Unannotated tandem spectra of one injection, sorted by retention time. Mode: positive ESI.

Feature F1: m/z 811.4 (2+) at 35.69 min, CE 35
(308.2, 3)
(456.2, 2)
(538.1, 2)
(665.8, 11)
(666.5, 15)
(680.1, 69)
(681.0, 11)
(682.1, 2)
(722.6, 20)
(723.5, 5)
(727.6, 7)
(728.5, 4)
(736.5, 100)
(737.5, 22)
(787.8, 9)
(788.5, 12)
(793.2, 8)
(794.0, 5)
(994.4, 6)
(995.3, 3)
(1065.4, 9)
(1066.5, 5)
(1164.4, 21)
(1165.5, 13)
(1166.5, 4)
(1221.5, 9)
(1222.5, 8)
(1223.5, 3)

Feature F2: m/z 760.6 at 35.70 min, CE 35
(265.2, 5)
(319.0, 4)
(329.2, 5)
(341.2, 3)
(354.8, 3)
(478.0, 6)
(478.6, 3)
(495.2, 2)
(496.3, 16)
(497.5, 8)
(502.3, 4)
(503.5, 10)
(504.4, 100)
(522.2, 6)
(575.6, 5)
(577.2, 7)
(618.3, 4)
(619.6, 6)
(728.0, 4)
(742.0, 10)

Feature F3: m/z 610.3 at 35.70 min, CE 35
(174.2, 4)
(192.2, 3)
(195.2, 18)
(196.2, 2)
(224.2, 3)
(236.2, 11)
(336.2, 3)
(348.2, 2)
(365.2, 16)
(366.2, 7)
(368.2, 14)
(369.3, 3)
(397.2, 97)
(398.2, 29)
(434.2, 3)
(435.3, 2)
(436.1, 14)
(437.2, 3)
(448.2, 100)
(449.2, 26)
(577.2, 23)
(578.3, 10)
(591.3, 2)
(592.2, 4)

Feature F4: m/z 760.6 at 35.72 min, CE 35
(249.2, 7)
(265.2, 10)
(269.3, 5)
(281.2, 3)
(420.3, 14)
(445.4, 4)
(478.3, 100)
(496.4, 75)
(497.4, 20)
(504.5, 52)
(521.2, 8)
(534.3, 8)
(575.4, 10)
(577.5, 31)
(619.8, 26)

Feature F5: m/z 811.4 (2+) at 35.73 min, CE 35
(308.3, 3)
(657.7, 3)
(665.8, 14)
(666.5, 16)
(671.2, 3)
(680.1, 74)
(681.0, 13)
(713.7, 2)
(722.6, 18)
(723.5, 3)
(727.6, 7)
(736.5, 100)
(737.4, 23)
(779.7, 3)
(787.8, 9)
(788.6, 11)
(792.6, 3)
(793.5, 5)
(994.4, 5)
(995.4, 3)
(1065.3, 9)
(1066.4, 6)
(1067.4, 3)
(1164.4, 18)
(1165.5, 16)
(1166.5, 4)
(1221.5, 10)
(1222.5, 10)

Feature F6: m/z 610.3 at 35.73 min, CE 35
(174.1, 3)
(195.2, 19)
(224.3, 3)
(236.2, 11)
(365.2, 12)
(366.3, 5)
(368.2, 9)
(369.1, 3)
(380.1, 2)
(397.2, 100)
(398.2, 27)
(434.1, 3)
(436.1, 14)
(437.1, 2)
(448.2, 97)
(449.2, 26)
(577.2, 22)
(578.3, 10)
(592.2, 3)

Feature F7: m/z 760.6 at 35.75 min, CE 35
(275.9, 9)
(343.2, 11)
(409.9, 6)
(419.1, 5)
(444.5, 9)
(445.3, 18)
(476.1, 7)
(478.3, 99)
(496.3, 34)
(504.4, 100)
(506.6, 14)
(524.3, 6)
(546.7, 8)
(562.2, 5)
(575.4, 27)
(577.9, 10)
(619.5, 17)
(630.9, 10)
(631.7, 7)

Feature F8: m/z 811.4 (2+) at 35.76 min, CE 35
(308.2, 5)
(665.8, 18)
(666.6, 21)
(679.8, 41)
(680.4, 66)
(722.6, 26)
(723.4, 6)
(727.5, 8)
(728.4, 4)
(736.3, 54)
(737.0, 100)
(737.9, 4)
(788.2, 23)
(789.0, 5)
(793.2, 9)
(794.0, 5)
(994.4, 6)
(995.4, 4)
(1065.4, 10)
(1066.4, 8)
(1067.4, 3)
(1137.5, 3)
(1164.4, 22)
(1165.5, 23)
(1166.4, 8)
(1221.4, 11)
(1222.4, 13)
(1223.5, 4)

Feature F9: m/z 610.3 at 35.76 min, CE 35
(174.2, 3)
(195.1, 18)
(224.2, 3)
(236.2, 9)
(336.3, 2)
(348.3, 2)
(365.2, 14)
(366.2, 5)
(368.2, 12)
(369.3, 2)
(380.2, 3)
(397.2, 100)
(398.2, 22)
(434.3, 3)
(436.2, 13)
(448.2, 97)
(449.2, 21)
(577.2, 23)
(578.3, 9)
(592.2, 2)

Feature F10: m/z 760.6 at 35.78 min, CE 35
(281.1, 28)
(341.0, 10)
(424.5, 35)
(431.0, 10)
(445.5, 21)
(478.4, 100)
(496.2, 58)
(500.3, 3)
(503.7, 13)
(504.4, 60)
(512.0, 14)
(522.4, 5)
(577.4, 9)
(600.2, 12)
(619.5, 6)
(640.3, 6)
(658.5, 4)
(685.7, 17)
(686.5, 3)
(724.6, 6)
(727.8, 6)

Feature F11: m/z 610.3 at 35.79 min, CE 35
(174.2, 5)
(195.1, 17)
(224.2, 3)
(236.1, 10)
(336.3, 2)
(365.2, 14)
(366.3, 5)
(368.2, 11)
(369.2, 3)
(397.2, 100)
(398.2, 25)
(434.2, 3)
(436.1, 13)
(437.2, 3)
(448.2, 100)
(449.2, 24)
(577.2, 24)
(578.2, 9)
(592.2, 2)

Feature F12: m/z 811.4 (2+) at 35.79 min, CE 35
(308.2, 4)
(538.3, 2)
(666.1, 28)
(667.0, 5)
(680.0, 100)
(680.9, 20)
(722.6, 25)
(723.5, 4)
(727.3, 4)
(728.0, 9)
(736.3, 68)
(737.1, 87)
(780.2, 4)
(787.8, 13)
(788.5, 18)
(793.1, 12)
(794.0, 7)
(994.4, 6)
(995.4, 3)
(1065.4, 12)
(1066.4, 7)
(1067.5, 2)
(1164.4, 27)
(1165.5, 20)
(1166.5, 4)
(1221.5, 13)
(1222.5, 11)
(1223.4, 5)

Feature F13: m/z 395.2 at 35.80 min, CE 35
(133.2, 15)
(135.2, 10)
(145.2, 11)
(147.2, 17)
(159.1, 18)
(173.2, 10)
(187.2, 10)
(199.2, 11)
(213.3, 32)
(215.2, 56)
(217.1, 19)
(227.3, 15)
(231.2, 44)
(233.3, 51)
(241.2, 22)
(245.2, 15)
(249.1, 12)
(251.3, 31)
(275.3, 10)
(283.2, 18)
(285.2, 25)
(293.2, 17)
(301.2, 15)
(311.2, 51)
(329.2, 100)
(341.2, 29)
(359.2, 31)
(377.2, 31)

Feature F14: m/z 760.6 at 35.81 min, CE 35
(249.1, 15)
(254.4, 8)
(281.1, 19)
(282.6, 4)
(289.2, 5)
(365.2, 3)
(424.6, 13)
(445.3, 2)
(453.8, 15)
(476.4, 6)
(478.4, 100)
(494.5, 10)
(496.2, 79)
(496.8, 2)
(497.5, 5)
(504.2, 95)
(516.6, 17)
(520.5, 3)
(522.2, 20)
(575.5, 30)
(577.7, 6)
(594.0, 4)
(700.6, 4)
(711.3, 8)

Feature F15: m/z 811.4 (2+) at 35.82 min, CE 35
(308.2, 5)
(538.2, 3)
(657.5, 3)
(666.1, 36)
(666.9, 5)
(671.2, 3)
(680.1, 93)
(681.0, 16)
(722.6, 24)
(723.5, 5)
(727.7, 9)
(728.5, 3)
(736.2, 64)
(737.0, 100)
(787.7, 11)
(788.5, 14)
(793.1, 11)
(793.9, 6)
(994.4, 6)
(995.4, 5)
(1065.4, 13)
(1066.4, 8)
(1164.5, 29)
(1165.5, 21)
(1166.6, 6)
(1221.5, 15)
(1222.5, 10)
(1223.5, 4)

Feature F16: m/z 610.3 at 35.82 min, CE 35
(174.1, 3)
(192.1, 3)
(195.1, 16)
(224.2, 3)
(236.2, 9)
(336.2, 2)
(348.3, 2)
(365.2, 14)
(366.2, 6)
(368.2, 11)
(397.2, 100)
(398.3, 23)
(413.2, 2)
(434.3, 3)
(436.0, 14)
(437.1, 2)
(448.2, 98)
(449.2, 23)
(577.2, 24)
(578.2, 8)
(591.2, 2)
(592.3, 3)

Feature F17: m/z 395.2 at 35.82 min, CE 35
(133.2, 14)
(145.2, 15)
(147.2, 13)
(159.1, 16)
(173.2, 15)
(199.2, 11)
(203.2, 10)
(213.2, 36)
(215.2, 61)
(217.1, 24)
(227.3, 17)
(231.2, 47)
(233.2, 55)
(241.3, 22)
(245.2, 13)
(249.3, 19)
(251.2, 31)
(259.2, 11)
(265.2, 13)
(283.2, 17)
(285.2, 31)
(293.3, 15)
(301.4, 14)
(311.3, 67)
(329.2, 100)
(341.2, 26)
(359.2, 26)
(377.2, 43)

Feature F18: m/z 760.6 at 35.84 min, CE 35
(263.4, 7)
(476.4, 8)
(478.2, 25)
(479.3, 13)
(496.2, 100)
(497.5, 12)
(502.9, 7)
(504.3, 85)
(574.8, 5)
(577.6, 7)
(579.0, 28)
(619.5, 15)

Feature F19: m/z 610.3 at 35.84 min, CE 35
(174.1, 3)
(195.1, 18)
(224.1, 3)
(236.2, 10)
(336.2, 2)
(348.1, 2)
(365.2, 14)
(366.2, 5)
(368.2, 11)
(380.3, 2)
(397.2, 100)
(398.2, 22)
(413.2, 3)
(434.2, 3)
(436.1, 13)
(437.2, 2)
(448.1, 100)
(449.3, 22)
(577.2, 24)
(578.3, 9)
(591.2, 3)
(592.1, 3)

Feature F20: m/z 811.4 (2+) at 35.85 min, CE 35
(308.2, 2)
(538.2, 3)
(665.8, 12)
(666.5, 22)
(671.4, 5)
(680.1, 72)
(681.1, 15)
(722.7, 14)
(723.5, 7)
(727.7, 10)
(728.6, 3)
(736.6, 100)
(737.5, 21)
(787.8, 7)
(788.7, 14)
(793.2, 5)
(793.9, 5)
(994.3, 3)
(995.4, 3)
(1065.4, 9)
(1066.4, 9)
(1136.5, 2)
(1164.5, 19)
(1165.4, 17)
(1166.4, 6)
(1221.4, 10)
(1222.5, 9)
(1223.5, 4)

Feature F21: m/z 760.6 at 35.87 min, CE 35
(281.1, 8)
(329.1, 6)
(445.4, 17)
(476.3, 5)
(478.4, 49)
(479.1, 3)
(496.3, 92)
(502.6, 8)
(503.5, 24)
(504.5, 100)
(524.2, 3)
(619.6, 5)
(724.1, 9)

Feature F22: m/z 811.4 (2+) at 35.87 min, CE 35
(308.2, 3)
(666.0, 22)
(666.8, 5)
(671.1, 3)
(680.0, 62)
(681.0, 15)
(714.0, 3)
(722.4, 11)
(723.1, 10)
(727.6, 4)
(728.3, 3)
(736.5, 100)
(737.4, 17)
(787.8, 7)
(788.5, 11)
(793.1, 7)
(793.8, 3)
(994.4, 4)
(995.5, 2)
(1065.3, 9)
(1066.4, 6)
(1067.4, 2)
(1164.4, 20)
(1165.5, 15)
(1166.4, 4)
(1221.5, 9)
(1222.5, 9)
(1223.5, 3)

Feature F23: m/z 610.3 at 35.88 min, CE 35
(174.2, 3)
(192.2, 2)
(195.2, 20)
(224.2, 3)
(236.2, 10)
(336.2, 3)
(337.2, 2)
(348.2, 3)
(365.2, 15)
(366.3, 5)
(368.2, 12)
(397.2, 99)
(398.3, 24)
(413.3, 2)
(434.2, 3)
(436.1, 12)
(437.1, 3)
(448.2, 100)
(449.3, 24)
(577.3, 24)
(578.3, 10)
(591.2, 3)
(592.3, 3)

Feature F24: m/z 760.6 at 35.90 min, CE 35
(359.1, 7)
(429.3, 9)
(436.1, 6)
(476.5, 11)
(478.3, 55)
(496.3, 48)
(502.6, 8)
(503.2, 2)
(504.4, 100)
(522.3, 16)
(575.6, 4)
(577.3, 7)
(610.3, 7)
(619.6, 6)
(631.6, 5)
(648.2, 8)
(675.1, 5)
(724.3, 3)
(728.3, 7)

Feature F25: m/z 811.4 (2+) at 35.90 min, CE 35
(308.2, 4)
(657.8, 2)
(666.1, 25)
(666.9, 4)
(671.4, 3)
(680.0, 77)
(681.0, 11)
(722.6, 19)
(723.5, 7)
(727.9, 9)
(736.5, 100)
(737.4, 19)
(780.4, 3)
(787.8, 10)
(788.5, 12)
(793.1, 9)
(794.1, 3)
(994.4, 6)
(995.4, 3)
(1065.4, 8)
(1066.5, 8)
(1067.5, 3)
(1164.4, 20)
(1165.4, 15)
(1166.6, 5)
(1221.4, 9)
(1222.5, 9)
(1223.5, 4)

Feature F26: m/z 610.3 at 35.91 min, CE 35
(174.2, 2)
(195.1, 18)
(196.2, 2)
(224.2, 3)
(236.1, 9)
(348.2, 3)
(365.2, 14)
(366.2, 5)
(368.2, 11)
(369.2, 3)
(397.2, 98)
(398.2, 25)
(434.3, 3)
(436.1, 13)
(437.2, 3)
(448.2, 100)
(449.3, 24)
(577.2, 24)
(578.3, 7)
(591.2, 3)
(592.3, 3)

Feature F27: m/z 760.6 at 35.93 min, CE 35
(244.2, 21)
(357.3, 12)
(403.9, 22)
(419.3, 49)
(476.6, 15)
(478.4, 100)
(496.3, 75)
(503.2, 10)
(504.5, 85)
(506.3, 17)
(522.3, 12)
(575.6, 40)
(577.4, 8)
(608.3, 39)
(619.6, 34)
(639.7, 14)
(684.2, 59)
(695.5, 23)
(727.5, 20)
(734.3, 86)

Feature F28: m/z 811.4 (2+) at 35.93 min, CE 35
(308.2, 5)
(666.1, 31)
(667.0, 6)
(671.1, 5)
(680.0, 100)
(681.0, 18)
(722.6, 28)
(723.4, 5)
(727.7, 7)
(728.4, 4)
(736.2, 70)
(737.0, 99)
(780.3, 4)
(787.8, 15)
(788.5, 18)
(792.9, 3)
(793.5, 11)
(794.5, 3)
(994.4, 7)
(995.4, 4)
(1065.3, 14)
(1066.4, 7)
(1164.4, 30)
(1165.5, 20)
(1166.4, 7)
(1221.4, 15)
(1222.5, 12)
(1223.6, 3)

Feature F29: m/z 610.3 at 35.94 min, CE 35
(174.2, 3)
(192.2, 2)
(195.1, 17)
(224.2, 2)
(236.1, 10)
(336.2, 2)
(365.2, 12)
(366.3, 5)
(368.1, 10)
(369.2, 3)
(380.2, 2)
(397.2, 90)
(398.2, 21)
(434.2, 3)
(436.1, 11)
(437.2, 3)
(448.2, 100)
(449.3, 19)
(577.2, 23)
(578.3, 7)
(591.4, 2)
(592.3, 3)

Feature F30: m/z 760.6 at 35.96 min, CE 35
(281.2, 10)
(339.0, 30)
(341.9, 16)
(478.3, 27)
(496.2, 85)
(504.3, 100)
(506.3, 24)
(521.9, 11)
(575.7, 15)
(577.5, 62)
(579.3, 12)
(631.7, 11)
(662.2, 42)
(727.3, 17)

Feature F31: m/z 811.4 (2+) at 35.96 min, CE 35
(308.3, 3)
(538.2, 2)
(666.1, 21)
(666.9, 5)
(671.2, 3)
(679.7, 27)
(680.4, 35)
(681.0, 12)
(722.6, 16)
(723.5, 3)
(727.8, 7)
(728.6, 3)
(736.6, 100)
(737.4, 19)
(788.1, 14)
(788.9, 3)
(792.9, 4)
(793.6, 7)
(994.4, 5)
(995.4, 3)
(1065.3, 7)
(1066.4, 7)
(1164.4, 17)
(1165.5, 15)
(1166.5, 4)
(1221.5, 8)
(1222.4, 11)
(1223.6, 3)

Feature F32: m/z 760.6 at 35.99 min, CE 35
(341.5, 11)
(477.0, 3)
(478.2, 100)
(479.1, 13)
(496.3, 61)
(502.4, 6)
(503.3, 3)
(504.2, 93)
(504.9, 9)
(506.5, 3)
(577.5, 21)
(619.5, 16)
(684.4, 3)
(698.2, 24)
(716.5, 4)
(728.0, 9)
(742.3, 4)

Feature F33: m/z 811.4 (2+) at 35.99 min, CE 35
(308.1, 3)
(439.1, 2)
(657.4, 2)
(666.0, 22)
(667.0, 3)
(671.5, 3)
(679.7, 28)
(680.4, 51)
(681.4, 2)
(722.6, 18)
(723.4, 4)
(727.7, 10)
(736.6, 100)
(737.5, 16)
(787.8, 11)
(788.5, 8)
(793.2, 7)
(794.0, 5)
(994.4, 5)
(995.3, 2)
(1065.4, 9)
(1066.5, 6)
(1164.4, 18)
(1165.4, 16)
(1166.4, 5)
(1221.5, 9)
(1222.5, 8)
(1223.5, 3)

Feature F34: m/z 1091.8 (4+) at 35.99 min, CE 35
(454.4, 33)
(486.3, 13)
(792.6, 29)
(805.3, 8)
(849.6, 17)
(874.5, 47)
(957.2, 11)
(978.4, 36)
(980.4, 16)
(983.2, 16)
(986.1, 37)
(1047.6, 26)
(1051.4, 12)
(1059.2, 100)
(1063.4, 100)
(1064.0, 20)
(1105.9, 33)
(1203.5, 16)
(1280.5, 34)
(1301.3, 16)
(1393.4, 70)
(1458.6, 16)

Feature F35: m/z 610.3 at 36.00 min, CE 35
(174.1, 3)
(195.1, 20)
(196.2, 2)
(224.1, 4)
(236.2, 11)
(336.2, 2)
(348.2, 3)
(365.2, 14)
(366.2, 6)
(368.2, 11)
(369.3, 2)
(397.2, 98)
(398.2, 24)
(413.2, 2)
(434.2, 4)
(436.2, 13)
(437.2, 3)
(448.2, 100)
(449.3, 23)
(577.2, 24)
(578.3, 10)
(592.3, 3)

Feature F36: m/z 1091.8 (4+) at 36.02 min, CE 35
(337.1, 35)
(679.5, 13)
(701.4, 29)
(848.8, 6)
(978.6, 11)
(996.4, 13)
(1007.5, 13)
(1019.9, 70)
(1047.4, 30)
(1056.6, 18)
(1063.6, 37)
(1064.5, 34)
(1142.7, 100)
(1570.8, 11)

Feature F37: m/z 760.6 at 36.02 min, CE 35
(325.1, 8)
(337.7, 2)
(419.2, 4)
(476.4, 19)
(478.5, 36)
(496.3, 50)
(503.3, 3)
(504.3, 100)
(522.3, 8)
(524.3, 20)
(548.2, 6)
(561.9, 5)
(577.0, 5)
(577.6, 16)
(641.5, 4)
(662.3, 17)
(686.5, 6)
(728.2, 8)

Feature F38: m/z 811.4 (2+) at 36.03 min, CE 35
(308.2, 4)
(439.2, 3)
(626.3, 2)
(666.1, 30)
(667.0, 4)
(680.1, 76)
(681.0, 12)
(722.3, 8)
(723.0, 17)
(727.6, 6)
(728.3, 4)
(736.6, 100)
(737.5, 19)
(787.7, 7)
(788.5, 11)
(793.2, 9)
(794.0, 6)
(994.3, 5)
(995.4, 5)
(1065.4, 9)
(1066.5, 9)
(1067.5, 4)
(1164.4, 21)
(1165.4, 19)
(1166.5, 6)
(1221.5, 10)
(1222.5, 10)
(1223.5, 3)

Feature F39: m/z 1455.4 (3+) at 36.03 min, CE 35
(1131.4, 20)
(1392.5, 22)
(1398.3, 28)
(1544.8, 55)
(1630.7, 100)

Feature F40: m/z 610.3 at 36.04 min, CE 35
(174.1, 3)
(192.1, 2)
(195.1, 17)
(224.3, 3)
(236.2, 9)
(336.2, 2)
(348.2, 2)
(365.2, 14)
(366.3, 5)
(368.2, 12)
(397.2, 92)
(398.3, 25)
(434.2, 3)
(436.1, 14)
(437.2, 2)
(448.2, 100)
(449.2, 21)
(577.2, 22)
(578.3, 10)
(591.3, 3)
(592.2, 3)

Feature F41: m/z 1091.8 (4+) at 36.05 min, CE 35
(462.6, 20)
(572.4, 18)
(597.7, 15)
(661.5, 25)
(709.6, 37)
(781.5, 18)
(865.5, 16)
(923.5, 58)
(995.6, 15)
(1042.9, 28)
(1045.3, 63)
(1056.7, 25)
(1063.4, 43)
(1064.1, 20)
(1064.7, 15)
(1142.9, 32)
(1221.5, 100)
(1319.1, 22)
(1336.6, 57)
(1353.4, 18)
(1373.7, 40)
(1392.7, 25)
(1411.5, 46)
(1467.0, 22)
(1564.8, 46)
(1644.0, 25)
(1713.7, 35)
(1779.3, 18)

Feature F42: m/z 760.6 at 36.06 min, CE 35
(237.6, 6)
(258.3, 22)
(265.1, 9)
(282.2, 13)
(419.4, 9)
(476.1, 6)
(478.4, 85)
(496.3, 78)
(498.4, 6)
(502.8, 8)
(504.4, 100)
(575.5, 13)
(577.6, 10)
(590.7, 9)
(601.9, 4)
(617.2, 23)
(619.5, 28)
(645.7, 12)

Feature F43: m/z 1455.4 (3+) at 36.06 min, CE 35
(760.7, 81)
(1109.4, 100)
(1393.3, 78)
(1427.5, 23)
(1431.9, 53)
(1528.8, 69)
(1714.6, 93)

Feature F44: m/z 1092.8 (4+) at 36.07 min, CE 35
(891.3, 7)
(977.7, 7)
(1011.3, 13)
(1022.2, 34)
(1049.0, 15)
(1055.1, 6)
(1059.3, 100)
(1060.3, 14)
(1105.6, 11)
(1143.3, 53)
(1143.9, 6)
(1192.3, 29)
(1221.3, 20)
(1223.0, 6)
(1313.9, 42)
(1337.1, 12)
(1356.9, 11)
(1362.7, 42)
(1363.4, 16)
(1384.2, 9)
(1392.7, 28)
(1393.7, 29)
(1411.8, 33)
(1466.5, 7)
(1599.6, 7)
(1608.7, 7)
(1658.1, 6)
(1714.5, 8)

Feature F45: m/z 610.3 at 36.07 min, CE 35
(174.2, 3)
(192.1, 2)
(195.1, 19)
(224.1, 5)
(236.2, 10)
(348.3, 2)
(365.3, 14)
(366.3, 5)
(368.2, 11)
(369.2, 2)
(397.2, 98)
(398.2, 24)
(404.1, 2)
(413.3, 2)
(434.2, 2)
(436.1, 11)
(437.2, 3)
(448.2, 100)
(449.2, 25)
(577.2, 23)
(578.2, 10)
(591.3, 3)
(592.2, 3)

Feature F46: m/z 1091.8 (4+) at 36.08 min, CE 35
(703.8, 10)
(908.4, 21)
(934.9, 20)
(977.9, 27)
(979.3, 34)
(1004.6, 49)
(1038.9, 13)
(1044.5, 22)
(1048.4, 28)
(1055.0, 100)
(1058.4, 71)
(1059.2, 83)
(1064.6, 16)
(1073.2, 55)
(1074.5, 11)
(1105.6, 58)
(1143.4, 17)
(1221.4, 55)
(1280.6, 63)
(1392.6, 13)
(1401.7, 38)
(1411.9, 10)
(1447.5, 25)
(1477.0, 29)
(1480.7, 13)
(1573.4, 17)
(1756.1, 18)
(1831.1, 25)

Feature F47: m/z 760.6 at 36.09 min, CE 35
(434.2, 7)
(445.4, 54)
(457.1, 16)
(478.4, 24)
(496.4, 100)
(498.4, 12)
(499.5, 11)
(504.1, 77)
(532.3, 17)
(575.6, 55)
(577.6, 9)
(580.4, 45)
(689.0, 20)
(742.3, 9)

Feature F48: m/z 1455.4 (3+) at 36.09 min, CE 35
(756.0, 89)
(827.0, 100)
(1097.6, 27)
(1267.4, 36)
(1380.3, 27)
(1438.9, 65)
(1559.8, 82)
(1569.6, 43)
(1599.8, 63)
(1648.2, 89)
(1793.8, 73)

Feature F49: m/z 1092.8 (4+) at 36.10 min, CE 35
(929.2, 13)
(939.3, 10)
(1011.2, 27)
(1022.3, 52)
(1023.5, 13)
(1048.8, 13)
(1059.0, 95)
(1059.7, 25)
(1105.3, 38)
(1143.2, 77)
(1192.3, 40)
(1220.8, 24)
(1221.5, 19)
(1223.3, 19)
(1279.9, 14)
(1280.5, 19)
(1313.8, 47)
(1328.8, 14)
(1335.9, 10)
(1362.8, 100)
(1392.6, 19)
(1393.5, 29)
(1411.3, 12)
(1411.9, 58)
(1516.1, 16)
(1608.6, 13)
(1658.0, 20)
(1714.8, 16)

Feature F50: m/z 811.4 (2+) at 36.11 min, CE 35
(308.2, 3)
(665.8, 15)
(666.5, 14)
(679.7, 36)
(680.4, 45)
(722.6, 18)
(723.5, 2)
(727.7, 7)
(728.6, 3)
(736.6, 100)
(737.4, 15)
(788.1, 17)
(788.9, 3)
(792.7, 3)
(793.5, 7)
(794.3, 2)
(994.3, 5)
(1065.3, 9)
(1066.4, 7)
(1164.4, 19)
(1165.5, 15)
(1166.5, 4)
(1221.5, 10)
(1222.4, 7)
(1223.5, 3)

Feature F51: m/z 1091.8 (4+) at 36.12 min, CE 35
(571.9, 37)
(866.4, 15)
(934.7, 53)
(978.4, 31)
(1058.9, 87)
(1061.9, 47)
(1063.3, 27)
(1074.6, 24)
(1362.7, 100)
(1503.8, 54)
(1888.4, 16)

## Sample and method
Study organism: Spinacia oleracea
Instrument: LTQ-FT (Thermo Fisher Scientific)
This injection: cultivar: Nihon; tissue: leaf; treatment: UV cut film
